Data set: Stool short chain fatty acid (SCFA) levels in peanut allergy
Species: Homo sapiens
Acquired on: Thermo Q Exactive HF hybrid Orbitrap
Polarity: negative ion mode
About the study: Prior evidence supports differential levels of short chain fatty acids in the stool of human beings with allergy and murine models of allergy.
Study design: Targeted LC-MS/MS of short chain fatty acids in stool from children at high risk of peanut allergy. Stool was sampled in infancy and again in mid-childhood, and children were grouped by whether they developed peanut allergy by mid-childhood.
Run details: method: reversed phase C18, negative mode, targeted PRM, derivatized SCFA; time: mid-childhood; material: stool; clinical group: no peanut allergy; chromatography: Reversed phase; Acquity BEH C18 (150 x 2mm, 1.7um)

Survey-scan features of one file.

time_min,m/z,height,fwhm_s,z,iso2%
7.06,228.964,8.4e3,64,-,-
7.07,371.100,1.5e4,3,-,-
7.07,209.921,6.1e3,5,-,-
7.08,170.986,6.8e3,6,-,-
7.08,329.839,1.6e4,65,-,-
7.08,277.016,1.0e4,2,-,-
7.08,314.851,8.5e3,23,-,-
7.08,307.856,6.8e3,13,-,-
7.08,209.935,1.8e4,67,-,-
7.08,325.902,9.5e3,15,-,-
7.08,289.042,8.7e3,2,-,-
7.09,223.028,2.7e4,3,-,-
7.09,195.003,6.4e3,3,-,-
7.09,202.997,6.3e3,11,-,-
7.09,164.897,6.8e3,18,-,-
7.09,269.104,5.8e3,9,-,-
7.09,379.822,5.8e3,4,-,-
7.10,288.044,1.2e4,3,-,-
7.10,226.928,7.5e3,52,-,-
7.10,235.990,2.2e4,5,-,-
7.11,315.834,8.5e3,64,-,-
7.11,190.993,6.1e3,4,-,-
7.12,160.841,1.2e4,67,-,-
7.12,166.926,1.2e4,13,-,-
7.12,155.931,6.9e3,54,-,-
7.12,233.024,5.9e3,9,-,-
7.12,202.918,6.1e3,10,-,-
7.13,153.868,9.9e3,64,-,-
7.13,443.866,1.1e4,66,-,-
7.13,317.151,7.6e3,2,-,-
7.14,311.852,6.2e3,22,-,-
7.14,271.192,1.1e4,2,-,-
7.14,175.018,1.0e4,59,-,-
7.14,343.907,9.1e3,64,-,-
7.14,170.986,7.7e3,11,-,-
7.16,183.007,6.2e3,5,-,-
7.16,256.847,5.9e3,18,-,-
7.16,211.003,7.7e3,7,-,-
7.17,392.183,1.2e4,2,-,-
7.18,399.048,7.9e3,3,-,-
7.18,417.001,6.1e3,15,-,-
7.18,235.862,2.1e4,6,-,-
7.18,455.083,1.4e4,3,-,-
7.18,233.005,9.5e3,29,-,-
7.18,459.026,9.1e3,3,-,-
7.18,294.982,6.0e3,8,-,-
7.19,342.087,1.6e4,4,-,-
7.19,404.085,1.6e4,3,-,-
7.19,180.041,7.3e3,3,-,-
7.19,477.065,7.4e3,2,-,-
7.19,160.982,5.9e3,13,-,-
7.20,182.977,6.1e3,15,-,-
7.20,190.993,8.3e3,4,-,-
7.21,396.180,1.0e4,8,-,-
7.21,311.017,7.5e3,15,-,-
7.21,378.215,7.5e3,1,-,-
7.21,288.937,6.1e3,38,-,-
7.23,317.089,2.2e4,2,-,-
7.23,193.050,1.3e4,4,-,-
7.23,235.991,2.1e4,5,-,-
7.23,236.068,9.0e3,3,-,-
7.23,259.856,8.7e3,58,-,-
7.23,346.045,7.0e3,2,-,-
7.23,310.069,1.5e4,3,-,-
7.24,224.979,6.0e3,5,-,-
7.25,170.987,1.1e4,6,-,-
7.25,296.145,6.3e3,2,-,-
7.26,226.901,8.7e3,21,-,-
7.26,166.926,1.1e4,10,-,-
7.26,174.998,1.1e4,4,-,-
7.26,159.066,5.9e3,15,-,-
7.27,376.163,9.4e3,2,-,-
7.27,199.097,7.8e3,17,-,-
7.27,168.991,6.2e3,5,-,-
7.27,214.145,1.0e4,3,-,-
7.27,293.126,7.3e3,3,-,-
7.27,295.021,5.9e3,2,-,-
7.28,195.004,6.8e3,12,-,-
7.28,398.184,6.6e3,2,-,-
7.28,252.099,6.0e3,2,-,-
7.29,182.065,1.5e4,3,-,-
7.29,209.919,7.6e3,23,-,-
7.29,321.912,6.5e3,21,-,-
7.29,170.987,1.2e4,3,-,-
7.29,429.860,6.9e3,20,-,-
7.30,364.967,1.9e4,4,-,-
7.30,190.947,7.9e3,22,-,-
7.30,320.089,6.0e3,1,-,-
7.30,294.110,8.3e3,3,-,-
7.31,235.862,2.2e4,9,-,-
7.31,362.969,2.2e4,4,-,-
7.31,221.024,6.1e3,2,-,-
7.31,179.046,1.5e4,4,-,-
7.31,318.875,6.6e3,3,-,-
7.32,218.989,1.8e4,40,-,-
7.32,232.945,1.3e4,65,-,-
7.32,261.042,1.1e4,2,-,-
7.32,190.993,1.1e4,7,-,-
7.32,180.812,5.9e3,13,-,-
7.32,323.040,2.7e4,3,-,-
7.32,246.029,1.5e4,3,-,-
7.32,174.997,1.0e4,4,-,-
7.32,230.989,9.9e3,35,-,-
7.32,277.995,6.6e3,4,-,-
7.32,320.904,6.3e3,20,-,-
7.33,300.074,2.1e4,3,-,-
7.33,307.047,7.2e3,2,-,-
7.34,456.192,2.6e4,3,1,32
7.34,293.885,1.8e4,64,-,-
7.34,466.220,1.3e4,3,-,-
7.34,162.838,1.2e4,64,-,-
7.34,226.901,8.3e3,21,-,-
7.34,322.998,5.9e3,4,-,-
7.34,194.057,3.1e4,1,-,-
7.34,172.830,1.1e4,35,-,-
7.34,373.011,1.1e4,4,-,-
7.34,203.148,9.4e3,5,-,-
7.34,154.014,7.7e3,6,-,-
7.34,183.007,7.2e3,8,-,-
7.34,216.993,6.9e3,7,-,-
7.34,196.885,6.6e3,41,-,-
7.34,483.210,1.5e4,3,-,-
7.34,181.011,6.5e3,26,-,-
7.34,175.968,6.0e3,5,-,-
7.35,334.069,1.4e4,3,-,-
7.35,174.914,9.3e3,10,-,-
7.36,161.002,6.5e3,4,-,-
7.37,363.176,6.9e3,3,-,-
7.37,278.079,6.0e3,2,-,-
7.37,185.027,5.9e3,2,-,-
7.37,359.141,1.9e4,4,-,-
7.37,364.133,6.3e3,2,-,-
7.38,332.122,2.3e4,4,-,-
7.38,170.987,1.4e4,3,-,-
7.38,215.013,6.7e3,3,-,-
7.38,242.080,6.2e3,2,-,-
7.38,334.119,9.8e3,3,-,-
7.38,395.035,8.9e3,13,-,-
7.38,334.105,6.0e3,2,-,-
7.39,235.990,2.1e4,5,-,-
7.39,313.109,5.9e3,1,-,-
7.39,326.188,5.9e3,2,-,-
7.39,233.068,7.6e3,3,-,-
7.39,195.924,6.1e3,4,-,-
7.40,170.833,1.8e4,64,-,-
7.40,326.100,8.2e3,2,-,-
7.41,293.126,2.2e4,3,-,-
7.41,267.848,2.2e4,66,-,-
7.42,363.029,1.4e4,67,-,-
7.42,190.993,9.6e3,7,-,-
7.43,436.878,6.3e3,27,-,-
7.43,310.105,8.1e3,3,-,-
7.44,235.862,2.1e4,6,-,-
7.44,352.988,7.7e3,5,-,-
7.44,355.004,6.4e3,26,-,-
7.44,251.822,6.0e3,9,-,-
7.44,242.875,6.0e3,4,-,-
7.44,170.987,1.4e4,5,-,-
7.44,225.016,5.9e3,14,-,-
7.45,209.919,6.5e3,13,-,-
7.45,283.954,6.2e3,2,-,-
7.45,285.037,6.3e3,11,-,-
7.45,325.098,2.1e4,3,-,-
7.45,178.025,2.1e4,3,-,-
7.45,190.993,1.0e4,2,-,-
7.45,233.004,8.0e3,9,-,-
7.45,293.006,6.0e3,4,-,-
7.46,166.014,2.9e4,4,-,-
7.46,299.027,1.1e4,2,-,-
7.46,376.163,8.3e3,2,-,-
7.46,355.862,6.3e3,31,-,-
7.46,321.192,3.0e4,16,-,-
7.46,363.043,8.2e3,2,-,-
7.46,227.035,7.4e3,3,-,-
7.46,305.918,6.8e3,47,-,-
7.47,165.019,1.6e4,7,-,-
7.47,166.926,9.8e3,10,-,-
7.47,168.923,6.3e3,3,-,-
7.47,221.842,5.9e3,12,-,-
7.48,168.836,1.2e4,63,-,-
7.48,198.922,1.1e4,66,-,-
7.48,235.990,2.1e4,5,-,-
7.48,207.984,8.0e3,54,-,-
7.48,277.995,9.0e3,37,-,-
7.48,297.001,6.6e3,15,-,-
7.49,321.904,6.5e3,9,-,-
7.49,190.947,6.1e3,7,-,-
7.50,256.847,6.6e3,29,-,-
7.50,217.013,5.9e3,16,-,-
7.51,378.168,8.0e3,3,-,-
7.51,190.993,1.2e4,3,-,-
7.52,369.020,6.5e3,27,-,-
7.52,319.167,6.0e3,2,-,-
7.52,286.084,3.1e4,3,1,-
7.52,371.100,1.4e4,3,-,-
7.52,287.913,6.3e3,47,-,-
7.53,170.987,1.5e4,2,-,-
7.53,348.991,9.3e3,3,-,-
7.53,174.997,8.9e3,9,-,-
7.54,235.862,2.1e4,5,-,-
7.54,190.993,1.1e4,2,-,-
7.55,212.911,7.8e3,19,-,-
7.55,184.897,6.2e3,2,-,-
7.56,203.148,1.6e4,3,-,-
7.56,269.026,5.9e3,3,-,-
7.56,208.036,2.0e4,3,-,-
7.56,376.168,7.4e3,2,-,-
7.57,235.991,2.1e4,5,-,-
7.57,364.189,7.4e3,2,-,-
7.57,396.132,1.4e4,3,-,-
7.57,190.993,1.4e4,3,-,-
7.58,347.018,6.1e3,4,-,-
7.58,166.926,1.1e4,11,-,-
7.58,378.168,8.7e3,2,-,-
7.58,189.870,6.1e3,17,-,-
7.59,264.935,1.1e4,65,-,-
7.60,172.929,6.4e3,7,-,-
7.60,202.997,6.4e3,10,-,-
7.60,266.079,9.0e3,3,-,-
7.60,265.890,1.3e4,64,-,-
7.62,235.861,2.1e4,4,-,-
7.62,174.997,8.4e3,12,-,-
7.62,168.991,7.2e3,28,-,-
7.62,233.005,1.0e4,6,-,-
7.62,202.993,7.8e3,48,-,-
7.62,274.021,7.3e3,45,-,-
7.62,263.035,5.9e3,7,-,-
7.63,251.822,6.6e3,6,-,-
7.63,186.914,5.8e3,2,-,-
7.63,262.976,2.4e4,26,-,-
7.64,365.041,6.3e3,2,-,-
7.64,189.113,1.4e4,24,-,-
7.65,313.095,2.0e4,3,-,-
7.65,233.024,6.4e3,10,-,-
7.65,235.991,2.1e4,4,-,-
7.66,170.987,1.6e4,10,-,-
7.66,190.993,1.1e4,5,-,-
7.66,182.977,6.3e3,4,-,-
7.66,209.919,5.8e3,6,-,-
7.67,294.074,6.9e3,3,-,-
7.67,186.998,9.5e3,57,-,-
7.67,185.081,6.4e3,3,-,-
7.67,314.874,6.1e3,5,-,-
7.67,297.017,5.9e3,15,-,-
7.67,168.980,5.9e3,7,-,-
7.68,364.188,6.0e3,1,-,-
7.68,158.082,5.9e3,4,-,-
7.69,235.861,2.0e4,3,-,-
7.69,259.816,1.3e4,58,-,-
7.69,236.096,8.1e3,2,-,-
7.69,229.998,7.0e3,13,-,-
7.69,227.967,7.0e3,20,-,-
7.69,295.882,6.2e3,6,-,-
7.70,182.977,6.3e3,2,-,-
7.70,346.998,6.0e3,11,-,-
7.70,259.021,6.4e3,20,-,-
7.71,229.937,6.4e3,4,-,-
7.71,355.021,6.1e3,7,-,-
7.71,429.860,6.1e3,10,-,-
7.72,235.990,2.0e4,4,-,-
7.72,322.068,1.4e4,3,-,-
7.72,314.851,5.8e3,9,-,-
7.72,288.044,9.0e3,3,-,-
7.72,277.016,7.1e3,1,-,-
7.72,420.215,6.6e3,3,-,-
7.72,243.036,6.1e3,2,-,-
7.72,254.917,6.0e3,9,-,-
7.73,223.028,3.3e4,3,-,-
7.73,361.187,9.8e3,2,-,-
7.73,289.042,7.5e3,2,-,-
7.73,242.038,6.7e3,2,-,-
7.73,157.050,5.9e3,6,-,-
7.73,376.163,1.4e4,3,-,-
7.73,315.182,1.1e4,3,-,-
7.73,191.019,7.2e3,48,-,-
7.73,295.021,6.0e3,6,-,-
7.74,216.993,6.8e3,6,-,-
7.74,183.007,5.9e3,9,-,-
7.75,212.998,8.2e3,54,-,-
7.75,364.142,8.0e3,2,-,-
7.75,199.097,6.1e3,2,-,-
7.75,288.937,7.2e3,14,-,-
7.75,221.024,6.6e3,3,-,-
7.76,170.987,1.6e4,2,-,-
7.76,234.912,1.2e4,64,-,-
7.76,174.997,1.1e4,12,-,-
7.76,221.842,5.9e3,4,-,-
7.76,173.829,2.3e4,63,-,-
7.76,193.050,1.1e4,4,-,-
7.76,254.917,6.5e3,2,-,-
7.76,251.822,6.5e3,7,-,-
7.77,213.015,3.3e4,45,-,-
7.77,235.862,2.2e4,5,-,-
7.77,203.013,1.3e4,48,-,-
7.77,215.013,8.3e3,22,-,-
7.77,226.900,7.4e3,6,-,-
7.77,181.011,8.8e3,29,-,-
7.77,196.885,6.2e3,5,-,-
7.77,218.963,5.9e3,6,-,-
7.77,179.034,8.9e3,33,-,-
7.77,212.911,6.5e3,4,-,-
7.78,384.995,9.0e3,39,-,-
7.78,173.003,1.8e4,56,-,-
7.78,293.026,6.3e3,5,-,-
7.78,291.865,6.2e3,8,-,-
7.79,407.122,2.1e4,3,-,-
7.79,190.001,6.2e3,5,-,-
7.79,164.897,6.1e3,7,-,-
7.79,335.014,6.1e3,4,-,-
7.80,235.990,2.1e4,9,-,-
7.80,165.019,1.7e4,21,-,-
7.80,321.121,7.9e3,3,-,-
7.80,170.987,1.5e4,2,-,-
7.80,267.922,1.2e4,3,-,-
7.80,338.159,6.6e3,2,-,-
7.80,291.884,6.0e3,7,-,-
7.80,379.004,6.0e3,3,-,-
7.81,387.010,7.7e3,51,-,-
7.81,151.039,6.9e3,4,-,-
7.81,209.919,6.4e3,17,-,-
7.81,315.095,1.5e4,3,-,-
7.81,297.017,6.4e3,12,-,-
7.81,348.990,1.4e4,3,-,-
7.81,350.988,1.0e4,3,-,-
7.81,301.176,9.4e3,2,-,-
7.81,311.852,6.7e3,6,-,-
7.81,154.898,6.2e3,5,-,-
7.82,288.076,1.5e4,4,-,-
7.82,171.102,1.3e4,28,-,-
7.82,166.926,9.7e3,15,-,-
7.82,365.008,6.5e3,7,-,-
7.82,347.034,5.8e3,6,-,-
7.82,320.087,1.2e4,3,-,-
7.82,190.947,6.3e3,6,-,-
7.83,170.987,1.6e4,1,-,-
7.83,294.982,1.4e4,17,-,-
7.83,294.074,6.8e3,2,-,-
7.83,267.027,6.4e3,7,-,-
7.83,334.069,8.5e3,3,-,-
7.84,256.847,8.0e3,6,-,-
7.84,330.050,7.4e3,2,-,-
7.84,196.885,6.4e3,6,-,-
7.85,201.054,7.4e3,19,-,-
7.85,191.019,6.5e3,2,-,-
7.85,183.007,6.0e3,11,-,-
7.85,316.987,5.9e3,7,-,-
7.85,182.977,5.9e3,8,-,-
7.86,274.021,6.7e3,6,-,-
7.86,190.993,1.5e4,10,-,-
7.86,329.956,1.3e4,11,-,-
7.86,313.099,9.3e3,2,-,-
7.86,316.071,7.9e3,1,-,-
7.87,305.126,2.4e4,3,-,-
7.87,331.953,9.1e3,11,-,-
7.87,254.917,7.1e3,2,-,-
7.87,436.878,6.0e3,4,-,-
7.87,221.842,5.9e3,4,-,-
7.87,153.016,7.2e3,60,-,-
7.87,221.024,6.1e3,2,-,-
7.87,355.863,6.1e3,3,-,-
7.87,383.016,5.9e3,3,-,-
7.87,247.020,5.9e3,7,-,-
7.88,170.987,1.7e4,1,-,-
7.88,286.080,7.9e3,2,-,-
7.88,186.982,6.8e3,18,-,-
7.88,369.020,7.2e3,4,-,-
7.88,309.880,6.0e3,3,-,-
7.89,445.032,7.7e3,2,-,-
7.89,240.991,6.2e3,3,-,-
7.89,318.875,6.1e3,10,-,-
7.89,350.013,2.1e4,12,-,-
7.89,225.016,7.9e3,21,-,-
7.89,271.041,1.1e4,43,-,-
7.89,265.031,8.7e3,56,-,-
7.89,226.928,6.4e3,6,-,-
7.90,170.987,1.8e4,5,-,-
7.90,155.931,5.9e3,4,-,-
7.91,355.021,7.4e3,13,-,-
7.91,370.887,6.0e3,4,-,-
7.91,295.001,5.9e3,3,-,-
7.92,201.015,1.5e4,4,-,-
7.92,298.862,1.0e4,3,-,-
7.92,252.013,8.9e3,4,-,-
7.92,354.071,8.5e3,3,-,-
7.92,297.001,6.2e3,2,-,-
7.92,257.919,5.8e3,6,-,-
7.92,310.888,1.8e4,3,-,-
7.92,266.948,1.7e4,4,-,-
7.92,223.092,1.3e4,3,-,-
7.92,322.060,1.1e4,3,-,-
7.92,322.998,7.3e3,6,-,-
7.92,190.001,6.2e3,3,-,-
7.92,168.980,6.1e3,4,-,-
7.92,293.026,6.0e3,5,-,-
7.93,308.890,3.0e4,3,-,-
7.93,349.079,9.6e3,3,-,-
7.93,318.919,7.9e3,3,-,-
7.93,256.919,7.2e3,2,-,-
7.93,300.859,7.0e3,4,-,-
7.93,260.005,6.6e3,5,-,-
